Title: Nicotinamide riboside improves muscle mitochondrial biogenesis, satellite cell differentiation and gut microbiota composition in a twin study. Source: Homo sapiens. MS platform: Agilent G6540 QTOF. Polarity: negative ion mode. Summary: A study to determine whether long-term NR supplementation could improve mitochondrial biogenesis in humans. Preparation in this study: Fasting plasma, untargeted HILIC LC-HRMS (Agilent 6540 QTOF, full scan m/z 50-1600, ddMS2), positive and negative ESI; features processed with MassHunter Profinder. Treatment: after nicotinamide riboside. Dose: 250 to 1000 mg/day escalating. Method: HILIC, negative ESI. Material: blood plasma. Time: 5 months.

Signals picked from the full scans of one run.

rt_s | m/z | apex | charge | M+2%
413 | 648.998 | 9.4e2 | - | -
413 | 591.000 | 8.4e2 | - | -
413 | 497.003 | 8.2e2 | - | -
414 | 336.992 | 1.1e3 | - | -
414 | 262.993 | 9.4e2 | - | -
414 | 346.996 | 9.3e2 | - | -
414 | 416.999 | 8.1e2 | - | -
414 | 376.991 | 1.0e3 | - | -
414 | 500.999 | 8.9e2 | - | -
415 | 388.995 | 1.0e3 | - | -
415 | 318.984 | 9.2e2 | - | -
415 | 218.988 | 8.1e2 | - | -
415 | 490.998 | 8.0e2 | - | -
416 | 394.990 | 1.0e3 | - | -
416 | 564.999 | 9.6e2 | - | -
416 | 382.996 | 9.4e2 | - | -
416 | 530.992 | 9.3e2 | - | -
416 | 661.000 | 8.5e2 | - | -
416 | 805.008 | 8.3e2 | - | -
416 | 268.055 | 1.2e3 | - | -
416 | 331.115 | 9.4e2 | - | -
416 | 484.998 | 9.2e2 | - | -
416 | 645.005 | 8.3e2 | - | -
416 | 637.001 | 8.3e2 | - | -
417 | 356.994 | 1.2e3 | - | -
417 | 300.993 | 1.1e3 | - | -
417 | 432.997 | 1.0e3 | - | -
417 | 350.989 | 9.5e2 | - | -
417 | 584.998 | 9.3e2 | - | -
417 | 522.998 | 8.6e2 | - | -
417 | 418.994 | 1.1e3 | - | -
417 | 386.993 | 8.9e2 | - | -
417 | 691.000 | 8.6e2 | - | -
417 | 482.997 | 8.5e2 | - | -
419 | 382.993 | 8.1e2 | - | -
419 | 454.998 | 9.1e2 | - | -
420 | 669.004 | 8.6e2 | - | -
420 | 527.002 | 8.3e2 | - | -
420 | 350.993 | 1.0e3 | - | -
420 | 449.000 | 8.6e2 | - | -
421 | 551.000 | 8.6e2 | - | -
421 | 672.996 | 8.4e2 | - | -
421 | 436.993 | 8.4e2 | - | -
422 | 294.987 | 1.1e3 | - | -
422 | 268.990 | 9.5e2 | - | -
422 | 480.995 | 9.3e2 | - | -
422 | 334.993 | 9.2e2 | - | -
422 | 396.991 | 8.7e2 | - | -
422 | 504.997 | 8.4e2 | - | -
422 | 506.993 | 8.1e2 | - | -
423 | 350.991 | 9.7e2 | - | -
423 | 379.001 | 8.7e2 | - | -
423 | 468.997 | 8.4e2 | - | -
423 | 592.999 | 1.0e3 | - | -
423 | 341.002 | 8.4e2 | - | -
423 | 536.997 | 8.1e2 | - | -
424 | 473.000 | 8.8e2 | - | -
424 | 226.994 | 8.6e2 | - | -
424 | 697.004 | 8.1e2 | - | -
425 | 531.000 | 1.0e3 | - | -
425 | 565.003 | 9.5e2 | - | -
425 | 490.993 | 9.0e2 | - | -
425 | 282.999 | 8.8e2 | - | -
427 | 580.997 | 9.6e2 | - | -
427 | 384.994 | 9.2e2 | - | -
427 | 512.998 | 8.9e2 | - | -
427 | 370.996 | 8.1e2 | - | -
427 | 500.996 | 1.0e3 | - | -
428 | 400.993 | 9.4e2 | - | -
429 | 564.999 | 9.4e2 | - | -
429 | 334.993 | 9.1e2 | - | -
429 | 416.995 | 8.3e2 | - | -
429 | 548.997 | 8.3e2 | - | -
430 | 632.996 | 9.3e2 | - | -
430 | 446.998 | 8.3e2 | - | -
430 | 412.988 | 8.2e2 | - | -
430 | 354.996 | 1.0e3 | - | -
430 | 696.997 | 9.3e2 | - | -
430 | 514.999 | 8.2e2 | - | -
431 | 537.000 | 9.6e2 | - | -
431 | 421.000 | 8.9e2 | - | -
431 | 268.990 | 8.7e2 | - | -
432 | 376.991 | 8.5e2 | - | -
433 | 338.995 | 9.6e2 | - | -
433 | 450.997 | 9.3e2 | - | -
433 | 547.000 | 8.1e2 | - | -
433 | 550.999 | 9.1e2 | - | -
433 | 688.998 | 8.8e2 | - | -
434 | 466.994 | 1.0e3 | - | -
434 | 474.992 | 1.0e3 | - | -
434 | 434.994 | 8.4e2 | - | -
434 | 306.996 | 8.1e2 | - | -
434 | 318.988 | 8.8e2 | - | -
435 | 505.005 | 9.7e2 | - | -
435 | 366.996 | 8.0e2 | - | -
436 | 254.989 | 8.6e2 | - | -
436 | 429.002 | 8.8e2 | - | -
436 | 487.003 | 8.6e2 | - | -
436 | 280.987 | 8.3e2 | - | -
436 | 622.995 | 8.1e2 | - | -
437 | 304.990 | 8.8e2 | - | -
438 | 633.003 | 8.4e2 | - | -
439 | 412.991 | 8.9e2 | - | -
439 | 590.996 | 8.9e2 | - | -
439 | 426.987 | 8.4e2 | - | -
440 | 458.997 | 9.9e2 | - | -
441 | 274.993 | 9.0e2 | - | -
441 | 540.994 | 8.7e2 | - | -
441 | 451.001 | 8.4e2 | - | -
442 | 497.001 | 8.9e2 | - | -
442 | 502.991 | 8.1e2 | - | -
443 | 268.987 | 1.1e3 | - | -
443 | 350.991 | 1.1e3 | - | -
443 | 571.002 | 9.3e2 | - | -
443 | 339.001 | 8.3e2 | - | -
443 | 320.999 | 8.2e2 | - | -
443 | 259.003 | 8.0e2 | - | -
444 | 226.993 | 8.2e2 | - | -
444 | 244.986 | 1.2e3 | - | -
444 | 306.999 | 1.0e3 | - | -
444 | 504.999 | 1.0e3 | - | -
445 | 256.987 | 8.8e2 | - | -
445 | 314.993 | 8.6e2 | - | -
445 | 282.997 | 8.1e2 | - | -
445 | 533.000 | 9.1e2 | - | -
445 | 500.995 | 8.5e2 | - | -
445 | 657.006 | 8.3e2 | - | -
446 | 446.997 | 8.2e2 | - | -
447 | 356.991 | 9.6e2 | - | -
447 | 390.999 | 1.2e3 | - | -
447 | 374.990 | 1.1e3 | - | -
447 | 368.992 | 1.0e3 | - | -
447 | 591.002 | 8.7e2 | - | -
447 | 567.001 | 8.2e2 | - | -
448 | 432.994 | 1.0e3 | - | -
448 | 318.987 | 8.8e2 | - | -
448 | 452.994 | 8.5e2 | - | -
448 | 404.993 | 8.4e2 | - | -
448 | 534.997 | 8.3e2 | - | -
448 | 410.990 | 8.2e2 | - | -
449 | 470.996 | 1.0e3 | - | -
449 | 300.992 | 9.6e2 | - | -
449 | 509.000 | 8.0e2 | - | -
449 | 647.001 | 8.0e2 | - | -
449 | 684.998 | 8.0e2 | - | -
450 | 456.996 | 9.1e2 | - | -
450 | 417.000 | 8.7e2 | - | -
450 | 666.997 | 8.1e2 | - | -
450 | 352.996 | 1.1e3 | - | -
450 | 324.993 | 1.0e3 | - | -
450 | 538.996 | 8.8e2 | - | -
450 | 614.998 | 8.2e2 | - | -
451 | 312.992 | 8.9e2 | - | -
452 | 442.993 | 8.9e2 | - | -
452 | 608.995 | 8.5e2 | - | -
452 | 436.994 | 8.3e2 | - | -
453 | 464.998 | 8.7e2 | - | -
453 | 540.991 | 8.2e2 | - | -
453 | 438.998 | 8.2e2 | - | -
455 | 334.993 | 1.0e3 | - | -
455 | 162.839 | 1.0e3 | - | -
456 | 300.994 | 8.6e2 | - | -
456 | 160.842 | 8.5e2 | - | -
458 | 448.998 | 9.0e2 | - | -
458 | 649.004 | 8.5e2 | - | -
458 | 501.001 | 8.1e2 | - | -
458 | 368.992 | 1.0e3 | - | -
459 | 454.996 | 9.4e2 | - | -
459 | 426.998 | 8.4e2 | - | -
460 | 348.999 | 1.2e3 | - | -
460 | 662.994 | 8.8e2 | - | -
460 | 468.992 | 9.8e2 | - | -
460 | 420.995 | 9.0e2 | - | -
460 | 552.999 | 8.0e2 | - | -
461 | 440.996 | 1.1e3 | - | -
461 | 516.999 | 8.2e2 | - | -
462 | 536.999 | 8.7e2 | - | -
462 | 549.002 | 8.3e2 | - | -
463 | 599.000 | 8.1e2 | - | -
464 | 341.002 | 8.8e2 | - | -
464 | 324.991 | 8.6e2 | - | -
464 | 304.991 | 9.1e2 | - | -
465 | 471.000 | 1.0e3 | - | -
465 | 523.000 | 8.4e2 | - | -
465 | 611.004 | 8.1e2 | - | -
466 | 434.995 | 9.6e2 | - | -
466 | 336.992 | 9.3e2 | - | -
466 | 490.992 | 1.0e3 | - | -
466 | 344.985 | 9.3e2 | - | -
466 | 488.997 | 8.6e2 | - | -
468 | 294.986 | 9.2e2 | - | -
468 | 548.999 | 8.5e2 | - | -
468 | 613.003 | 8.3e2 | - | -
468 | 452.997 | 9.4e2 | - | -
468 | 558.994 | 8.3e2 | - | -
469 | 228.991 | 9.8e2 | - | -
469 | 458.991 | 9.4e2 | - | -
469 | 534.998 | 8.7e2 | - | -
469 | 422.997 | 8.0e2 | - | -
469 | 382.996 | 8.0e2 | - | -
470 | 551.002 | 9.3e2 | - | -
471 | 587.004 | 8.9e2 | - | -
471 | 633.003 | 8.2e2 | - | -
471 | 244.992 | 8.1e2 | - | -
471 | 433.003 | 8.5e2 | - | -
472 | 482.994 | 9.4e2 | - | -
472 | 436.993 | 8.5e2 | - | -
472 | 631.002 | 8.5e2 | - | -
472 | 430.996 | 8.2e2 | - | -
472 | 498.996 | 9.2e2 | - | -
472 | 466.993 | 8.6e2 | - | -
472 | 509.000 | 8.4e2 | - | -
472 | 372.995 | 8.3e2 | - | -
473 | 386.989 | 9.5e2 | - | -
474 | 418.994 | 9.1e2 | - | -
475 | 346.817 | 9.5e2 | - | -
475 | 318.988 | 8.5e2 | - | -
476 | 244.987 | 1.1e3 | - | -
476 | 314.990 | 1.0e3 | - | -
476 | 520.998 | 8.7e2 | - | -
476 | 681.001 | 8.3e2 | - | -
477 | 472.997 | 9.1e2 | - | -
477 | 500.996 | 8.6e2 | - | -
477 | 615.003 | 8.5e2 | - | -
477 | 423.002 | 8.4e2 | - | -
477 | 356.997 | 1.1e3 | - | -
477 | 324.993 | 9.6e2 | - | -
477 | 540.997 | 8.5e2 | - | -
477 | 528.997 | 8.2e2 | - | -
477 | 610.998 | 8.0e2 | - | -
478 | 502.998 | 9.3e2 | - | -
478 | 514.997 | 8.2e2 | - | -
479 | 276.993 | 1.2e3 | - | -
479 | 432.996 | 8.4e2 | - | -
479 | 547.004 | 9.2e2 | - | -
479 | 620.999 | 9.0e2 | - | -
479 | 448.991 | 8.6e2 | - | -
479 | 737.000 | 8.2e2 | - | -
480 | 308.998 | 1.2e3 | - | -
480 | 426.989 | 9.5e2 | - | -
480 | 340.997 | 8.5e2 | - | -
481 | 228.994 | 9.9e2 | - | -
481 | 433.000 | 9.4e2 | - | -
481 | 643.002 | 8.0e2 | - | -
482 | 492.992 | 8.4e2 | - | -
482 | 396.992 | 8.0e2 | - | -
482 | 268.987 | 9.9e2 | - | -
482 | 476.998 | 9.2e2 | - | -
483 | 384.993 | 9.8e2 | - | -
483 | 584.998 | 9.1e2 | - | -
483 | 244.986 | 8.9e2 | - | -
483 | 484.993 | 8.8e2 | - | -
483 | 262.993 | 8.5e2 | - | -
483 | 420.996 | 8.8e2 | - | -
484 | 470.996 | 8.4e2 | - | -
485 | 530.999 | 8.5e2 | - | -
485 | 350.990 | 8.6e2 | - | -
486 | 538.831 | 9.7e2 | - | -
486 | 338.993 | 8.7e2 | - | -
489 | 132.868 | 1.1e3 | - | -
490 | 372.902 | 9.2e2 | - | -
490 | 462.997 | 8.9e2 | - | -
490 | 134.865 | 8.9e2 | - | -
491 | 492.994 | 8.4e2 | - | -
493 | 391.000 | 9.3e2 | - | -
493 | 314.991 | 8.4e2 | - | -
494 | 162.839 | 9.4e2 | - | -
494 | 256.988 | 8.8e2 | - | -
494 | 454.999 | 8.1e2 | - | -
496 | 490.991 | 1.1e3 | - | -
496 | 160.842 | 1.1e3 | - | -
496 | 244.988 | 9.1e2 | - | -
496 | 450.993 | 8.4e2 | - | -
496 | 324.995 | 8.4e2 | - | -
497 | 532.997 | 8.8e2 | - | -
498 | 358.995 | 1.2e3 | - | -
498 | 406.994 | 9.2e2 | - | -
498 | 552.996 | 8.1e2 | - | -
499 | 473.001 | 9.2e2 | - | -
499 | 378.997 | 8.4e2 | - | -
499 | 618.994 | 8.2e2 | - | -
499 | 440.993 | 8.1e2 | - | -
500 | 518.995 | 8.8e2 | - | -
500 | 404.998 | 8.3e2 | - | -
500 | 386.990 | 8.2e2 | - | -
501 | 344.994 | 8.1e2 | - | -
501 | 376.989 | 1.0e3 | - | -
501 | 371.000 | 8.6e2 | - | -
502 | 294.983 | 1.0e3 | - | -
502 | 426.984 | 9.8e2 | - | -
503 | 400.993 | 9.7e2 | - | -
504 | 356.993 | 1.0e3 | - | -
504 | 504.994 | 9.9e2 | - | -
504 | 322.994 | 9.2e2 | - | -
504 | 434.998 | 9.3e2 | - | -
505 | 452.996 | 8.9e2 | - | -
505 | 622.998 | 8.2e2 | - | -
505 | 344.988 | 8.1e2 | - | -
505 | 470.996 | 8.1e2 | - | -
506 | 528.999 | 1.0e3 | - | -
506 | 490.997 | 9.1e2 | - | -
507 | 356.998 | 1.0e3 | - | -
507 | 440.997 | 1.0e3 | - | -
507 | 338.993 | 8.6e2 | - | -
508 | 250.995 | 8.0e2 | - | -
509 | 508.992 | 9.4e2 | - | -
510 | 350.989 | 9.2e2 | - | -
510 | 244.988 | 1.1e3 | - | -
510 | 523.003 | 8.3e2 | - | -
512 | 408.992 | 1.2e3 | - | -
512 | 346.997 | 8.2e2 | - | -
514 | 350.991 | 8.1e2 | - | -
515 | 440.994 | 9.7e2 | - | -
515 | 616.999 | 8.0e2 | - | -
516 | 555.001 | 9.7e2 | - | -
516 | 390.998 | 1.1e3 | - | -
516 | 294.984 | 1.1e3 | - | -
516 | 638.998 | 8.3e2 | - | -
516 | 504.996 | 8.0e2 | - | -
517 | 113.989 | 9.7e2 | - | -
518 | 426.990 | 1.3e3 | - | -
518 | 302.987 | 1.1e3 | - | -
518 | 344.984 | 1.0e3 | - | -
519 | 418.992 | 8.3e2 | - | -
520 | 384.993 | 9.9e2 | - | -
520 | 368.996 | 9.8e2 | - | -
520 | 438.999 | 9.4e2 | - | -
520 | 436.991 | 8.7e2 | - | -
521 | 390.993 | 8.6e2 | - | -
521 | 503.001 | 8.4e2 | - | -
521 | 218.989 | 9.9e2 | - | -
521 | 338.996 | 9.1e2 | - | -
521 | 566.995 | 8.2e2 | - | -
521 | 288.991 | 8.2e2 | - | -
522 | 529.008 | 8.1e2 | - | -
523 | 424.990 | 9.8e2 | - | -
523 | 534.999 | 8.1e2 | - | -
523 | 733.005 | 8.6e2 | - | -
523 | 118.993 | 8.0e2 | - | -
524 | 318.988 | 1.2e3 | - | -
524 | 394.993 | 9.8e2 | - | -
524 | 486.993 | 8.1e2 | - | -
524 | 514.995 | 8.6e2 | - | -
524 | 130.993 | 8.3e2 | - | -
525 | 582.996 | 8.7e2 | - | -
526 | 314.991 | 9.3e2 | - | -
526 | 324.995 | 8.8e2 | - | -
526 | 458.990 | 8.4e2 | - | -
526 | 466.999 | 8.3e2 | - | -
526 | 540.993 | 9.7e2 | - | -
526 | 432.992 | 9.6e2 | - | -
526 | 436.997 | 9.3e2 | - | -
527 | 599.000 | 1.1e3 | - | -
527 | 350.993 | 9.8e2 | - | -
527 | 516.997 | 8.3e2 | - | -
527 | 322.994 | 8.4e2 | - | -
527 | 534.994 | 8.2e2 | - | -
528 | 454.996 | 8.5e2 | - | -
528 | 417.000 | 8.1e2 | - | -
529 | 244.988 | 1.2e3 | - | -
529 | 681.005 | 8.7e2 | - | -
529 | 474.995 | 8.5e2 | - | -
529 | 500.998 | 8.2e2 | - | -
529 | 504.994 | 9.2e2 | - | -
530 | 374.990 | 1.2e3 | - | -
530 | 296.997 | 1.0e3 | - | -
530 | 386.994 | 8.4e2 | - | -
531 | 616.998 | 8.3e2 | - | -
532 | 456.992 | 9.7e2 | - | -
532 | 404.998 | 8.4e2 | - | -
533 | 618.999 | 8.1e2 | - | -
534 | 318.985 | 9.6e2 | - | -
535 | 455.001 | 8.7e2 | - | -
535 | 368.990 | 8.1e2 | - | -
535 | 470.998 | 8.0e2 | - | -
536 | 376.987 | 9.7e2 | - | -
536 | 416.995 | 8.6e2 | - | -
536 | 487.001 | 8.3e2 | - | -
537 | 418.993 | 9.8e2 | - | -
537 | 448.991 | 9.6e2 | - | -
538 | 308.996 | 1.2e3 | - | -
538 | 414.997 | 9.2e2 | - | -
538 | 519.000 | 9.1e2 | - | -
538 | 500.988 | 9.0e2 | - | -
538 | 483.002 | 8.6e2 | - | -
539 | 458.990 | 1.0e3 | - | -
539 | 318.983 | 9.7e2 | - | -
539 | 484.993 | 8.0e2 | - | -
540 | 432.995 | 1.0e3 | - | -
540 | 307.002 | 9.7e2 | - | -
540 | 406.997 | 8.4e2 | - | -
540 | 440.998 | 1.2e3 | - | -
540 | 226.992 | 9.7e2 | - | -
540 | 300.991 | 8.9e2 | - | -
542 | 388.997 | 9.2e2 | - | -
542 | 545.000 | 9.2e2 | - | -
542 | 434.995 | 8.5e2 | - | -
542 | 659.000 | 8.4e2 | - | -
543 | 480.997 | 9.8e2 | - | -
543 | 619.006 | 8.0e2 | - | -
